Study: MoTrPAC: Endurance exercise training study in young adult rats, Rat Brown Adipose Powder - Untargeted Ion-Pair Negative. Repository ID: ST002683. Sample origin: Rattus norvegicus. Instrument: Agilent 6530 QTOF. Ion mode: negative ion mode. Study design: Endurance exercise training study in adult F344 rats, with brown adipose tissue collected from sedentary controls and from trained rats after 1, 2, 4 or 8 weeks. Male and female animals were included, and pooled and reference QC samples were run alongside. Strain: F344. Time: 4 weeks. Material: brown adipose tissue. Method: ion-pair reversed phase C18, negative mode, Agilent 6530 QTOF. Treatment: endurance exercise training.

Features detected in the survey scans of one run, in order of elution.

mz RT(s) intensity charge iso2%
367.216 895 6.2e3 - -
303.233 895 6.0e3 - -
506.350 895 2.4e3 - -
467.311 895 2.2e3 - -
812.455 896 2.5e3 - -
850.469 897 8.3e3 1 -
892.516 897 7.5e3 - -
714.297 897 7.2e3 1 -
811.516 897 6.9e3 1 -
694.234 897 6.3e3 - -
1026.322 897 5.0e3 1 -
435.212 897 4.4e3 - -
706.284 897 4.3e3 - -
205.083 897 3.7e3 - -
944.942 897 3.5e3 - -
872.454 897 3.4e3 - -
779.212 897 3.4e3 - -
835.515 897 3.1e3 1 -
639.411 897 2.2e3 - -
826.471 898 9.1e3 1 -
1002.321 898 7.2e3 1 -
755.212 898 6.9e3 1 -
483.274 898 6.0e3 - -
986.608 898 5.9e3 - -
482.349 898 5.5e3 - -
953.494 898 5.2e3 1 -
945.230 898 4.7e3 - -
740.256 898 3.1e3 - -
933.434 898 2.9e3 - -
682.282 898 2.7e3 - -
1172.649 898 2.7e3 - -
1152.592 898 2.6e3 - -
1038.471 898 2.4e3 - -
567.331 898 2.3e3 - -
670.234 899 1.2e4 1 -
1148.652 899 1.2e4 1 24
860.254 899 1.0e4 1 -
775.276 899 1.0e4 1 -
684.350 899 6.7e3 1 -
1128.587 899 6.4e3 1 -
